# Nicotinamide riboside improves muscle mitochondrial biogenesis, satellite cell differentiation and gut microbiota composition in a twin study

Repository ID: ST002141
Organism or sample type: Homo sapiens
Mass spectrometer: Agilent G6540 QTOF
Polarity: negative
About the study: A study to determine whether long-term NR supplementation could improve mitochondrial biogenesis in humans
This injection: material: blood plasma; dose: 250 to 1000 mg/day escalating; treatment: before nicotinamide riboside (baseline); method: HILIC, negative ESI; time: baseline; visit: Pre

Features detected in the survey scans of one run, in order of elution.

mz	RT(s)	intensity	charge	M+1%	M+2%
773.001	664	1.3e3	-	-	-
825.004	664	1.3e3	-	-	-
298.995	664	1.2e3	-	-	-
959.009	664	1.1e3	-	-	-
901.006	664	9.8e2	-	-	-
492.997	665	1.6e3	-	-	-
416.994	665	1.6e3	-	-	-
412.997	665	1.5e3	-	-	-
598.997	665	1.3e3	-	-	-
794.997	665	1.2e3	-	-	-
113.989	665	1.1e3	-	-	-
927.007	665	1.0e3	-	-	-
1027.008	665	9.9e2	-	-	-
334.988	666	1.5e3	-	-	-
476.993	666	1.5e3	-	-	-
316.991	666	1.5e3	-	-	-
744.999	666	1.5e3	-	-	-
360.993	666	1.5e3	-	-	-
622.996	666	1.4e3	-	-	-
556.993	666	1.4e3	-	-	-
897.008	666	1.1e3	-	-	-
839.000	666	1.1e3	-	-	-
654.999	666	1.4e3	-	-	-
286.988	666	1.3e3	-	-	-
734.999	666	1.3e3	-	-	-
819.005	666	1.3e3	-	-	-
799.000	666	1.2e3	-	-	-
1039.012	666	1.2e3	-	-	-
639.002	666	1.2e3	-	-	-
899.009	666	1.2e3	-	-	-
885.004	666	1.0e3	-	-	-
923.010	666	1.0e3	-	-	-
580.997	667	1.6e3	-	-	-
592.998	667	1.6e3	-	-	-
354.993	667	1.4e3	-	-	-
568.996	667	1.4e3	-	-	-
788.994	667	1.1e3	-	-	-
964.994	667	1.0e3	-	-	-
484.993	667	1.6e3	-	-	-
364.989	667	1.6e3	-	-	-
454.998	667	1.6e3	-	-	-
386.995	667	1.5e3	-	-	-
424.993	667	1.4e3	-	-	-
909.005	667	1.3e3	-	-	-
380.991	668	1.6e3	-	-	-
600.999	668	1.5e3	-	-	-
597.003	668	1.4e3	-	-	-
312.993	668	1.3e3	-	-	-
590.992	668	1.3e3	-	-	-
284.992	668	1.3e3	-	-	-
929.004	668	1.2e3	-	-	-
893.005	668	1.2e3	-	-	-
813.001	668	1.1e3	-	-	-
552.994	669	1.5e3	-	-	-
650.998	669	1.5e3	-	-	-
682.999	669	1.5e3	-	-	-
320.993	669	1.4e3	-	-	-
292.986	669	1.4e3	-	-	-
840.998	669	1.1e3	-	-	-
793.001	669	1.2e3	-	-	-
761.003	669	1.2e3	-	-	-
939.007	669	1.1e3	-	-	-
446.993	670	1.6e3	-	-	-
634.998	670	1.5e3	-	-	-
570.995	670	1.5e3	-	-	-
620.997	670	1.4e3	-	-	-
704.999	670	1.4e3	-	-	-
919.006	670	1.0e3	-	-	-
733.000	670	1.5e3	-	-	-
747.000	670	1.4e3	-	-	-
404.997	670	1.3e3	-	-	-
328.996	670	1.3e3	-	-	-
753.000	670	1.3e3	-	-	-
723.000	670	1.3e3	-	-	-
837.004	670	1.2e3	-	-	-
887.005	670	1.1e3	-	-	-
1065.011	670	1.0e3	-	-	-
895.004	670	1.0e3	-	-	-
464.998	671	1.6e3	-	-	-
480.996	671	1.6e3	-	-	-
548.997	671	1.5e3	-	-	-
564.995	671	1.5e3	-	-	-
658.999	671	1.4e3	-	-	-
726.996	671	1.3e3	-	-	-
290.997	671	1.3e3	-	-	-
985.008	671	9.9e2	-	-	-
921.007	671	9.7e2	-	-	-
274.991	672	1.6e3	-	-	-
787.001	672	1.3e3	-	-	-
669.000	672	1.3e3	1	48	-
845.008	672	1.1e3	-	-	-
254.988	672	1.1e3	-	-	-
991.009	672	1.1e3	-	-	-
987.010	672	1.1e3	-	-	-
626.998	672	1.6e3	-	-	-
849.004	672	1.1e3	-	-	-
176.999	672	1.1e3	-	-	-
917.000	672	1.0e3	-	-	-
618.999	673	1.5e3	-	-	-
316.993	673	1.4e3	-	-	-
